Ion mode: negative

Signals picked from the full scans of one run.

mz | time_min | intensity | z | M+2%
669.522 | 17.24 | 2.6e2 | 1 | 19
479.350 | 17.25 | 1.5e2 | - | -
134.893 | 17.27 | 2.3e2 | - | -
699.499 | 17.30 | 3.9e1 | - | -
405.267 | 17.34 | 1.4e2 | - | -
697.517 | 17.39 | 9.1e1 | 1 | -
113.926 | 17.39 | 5.5e1 | - | -
793.508 | 17.43 | 4.3e1 | - | -
467.317 | 17.45 | 6.1e1 | 1 | -
691.533 | 17.45 | 4.2e1 | - | -
819.525 | 17.48 | 3.1e2 | 1 | 20
747.467 | 17.48 | 5.6e1 | 1 | -
451.327 | 17.49 | 6.5e1 | - | -
117.924 | 17.50 | 6.0e1 | - | -
136.891 | 17.51 | 9.8e1 | - | -
465.352 | 17.54 | 1.2e2 | - | -
695.542 | 17.54 | 4.7e1 | - | -
135.897 | 17.54 | 3.9e1 | - | -
200.854 | 17.56 | 9.2e1 | - | -
669.491 | 17.57 | 1.8e2 | 1 | -
144.925 | 17.57 | 5.1e1 | - | -
223.803 | 17.59 | 5.8e1 | - | -
117.924 | 17.59 | 4.9e1 | - | -
123.903 | 17.60 | 8.4e1 | - | -
125.901 | 17.60 | 6.3e1 | - | -
691.515 | 17.61 | 4.3e1 | - | -
114.936 | 17.61 | 8.9e1 | - | -
485.280 | 17.61 | 4.4e1 | - | -
465.334 | 17.62 | 6.4e1 | - | -
200.858 | 17.62 | 6.1e1 | - | -
132.870 | 17.63 | 6.2e1 | - | -
405.266 | 17.65 | 1.6e2 | - | -
125.898 | 17.69 | 4.1e1 | - | -
763.578 | 17.69 | 4.1e1 | - | -
136.890 | 17.70 | 7.6e1 | - | -
117.922 | 17.70 | 4.3e1 | - | -
697.481 | 17.71 | 3.4e2 | 1 | 17
669.498 | 17.73 | 3.8e1 | - | -
144.923 | 17.76 | 5.5e1 | - | -
461.786 | 17.81 | 1.3e2 | - | -
923.471 | 17.82 | 1.3e2 | - | -
157.931 | 17.82 | 1.1e2 | - | -
180.862 | 17.83 | 5.9e2 | - | -
136.871 | 17.83 | 3.9e2 | - | -
134.873 | 17.83 | 3.3e2 | - | -
138.870 | 17.83 | 3.0e2 | - | -
184.858 | 17.83 | 1.6e2 | - | -
172.831 | 17.83 | 4.2e2 | - | -
168.837 | 17.83 | 3.6e2 | - | -
174.829 | 17.83 | 2.3e2 | - | -
135.901 | 17.83 | 7.0e1 | - | -
170.834 | 17.84 | 2.9e2 | - | -
190.928 | 17.84 | 1.2e2 | - | -
102.948 | 17.84 | 1.2e2 | - | -
146.937 | 17.84 | 1.0e2 | - | -
115.919 | 17.84 | 6.1e1 | - | -
125.874 | 17.86 | 2.1e2 | - | -
166.833 | 17.87 | 6.5e1 | - | -
129.867 | 17.87 | 3.9e1 | - | -
193.817 | 17.88 | 1.4e2 | - | -
158.847 | 17.88 | 1.1e2 | - | -
271.735 | 17.88 | 6.1e1 | - | -
314.735 | 17.88 | 6.9e1 | - | -
279.763 | 17.88 | 6.9e1 | - | -
126.882 | 17.89 | 1.2e2 | - | -
141.869 | 17.89 | 9.4e1 | - | -
176.835 | 17.89 | 7.9e1 | - | -
127.871 | 17.90 | 1.4e2 | - | -
143.869 | 17.90 | 4.8e1 | - | -
128.879 | 17.91 | 7.6e1 | - | -
172.868 | 17.94 | 4.4e1 | - | -
531.693 | 17.94 | 3.9e1 | - | -
134.874 | 17.94 | 4.4e1 | - | -
685.620 | 17.94 | 3.9e1 | - | -
379.776 | 17.94 | 3.8e1 | - | -
136.910 | 17.95 | 8.2e1 | - | -
180.899 | 17.95 | 7.5e1 | - | -
174.878 | 17.95 | 6.3e1 | - | -
611.696 | 17.96 | 4.2e1 | - | -
207.836 | 17.97 | 4.0e1 | - | -
262.857 | 17.98 | 9.3e1 | - | -
716.622 | 17.98 | 5.5e1 | - | -
146.938 | 17.99 | 1.2e2 | - | -
217.861 | 17.99 | 1.0e2 | - | -
570.707 | 17.99 | 8.2e1 | - | -
145.931 | 17.99 | 4.1e1 | - | -
379.790 | 17.99 | 3.9e1 | - | -
190.928 | 18.00 | 1.7e2 | - | -
102.948 | 18.00 | 1.6e2 | - | -
262.861 | 18.00 | 1.0e2 | - | -
541.711 | 18.00 | 5.9e1 | - | -
334.789 | 18.00 | 5.1e1 | - | -
352.854 | 18.01 | 7.2e1 | 1 | -
453.783 | 18.01 | 6.5e1 | - | -
218.869 | 18.02 | 6.7e1 | - | -
263.865 | 18.03 | 1.2e2 | - | -
307.856 | 18.03 | 1.1e2 | - | -
173.871 | 18.03 | 9.2e1 | - | -
671.638 | 18.03 | 4.7e1 | - | -
615.704 | 18.04 | 5.1e1 | - | -
469.781 | 18.05 | 5.2e1 | - | -
420.780 | 18.05 | 4.1e1 | - | -
352.848 | 18.07 | 7.1e1 | - | -
424.787 | 18.07 | 4.1e1 | - | -
570.716 | 18.09 | 6.2e1 | - | -
453.783 | 18.10 | 6.1e1 | - | -
137.009 | 18.10 | 4.2e1 | - | -
262.861 | 18.14 | 6.5e1 | - | -
307.852 | 18.22 | 5.5e1 | - | -
263.867 | 18.27 | 6.0e1 | - | -
307.858 | 18.30 | 4.2e1 | - | -
263.863 | 18.31 | 5.4e1 | - | -
173.873 | 18.31 | 4.2e1 | - | -
173.870 | 18.36 | 4.3e1 | - | -
190.928 | 18.57 | 3.9e1 | - | -
137.009 | 18.77 | 5.3e1 | - | -
137.008 | 19.00 | 4.7e1 | - | -
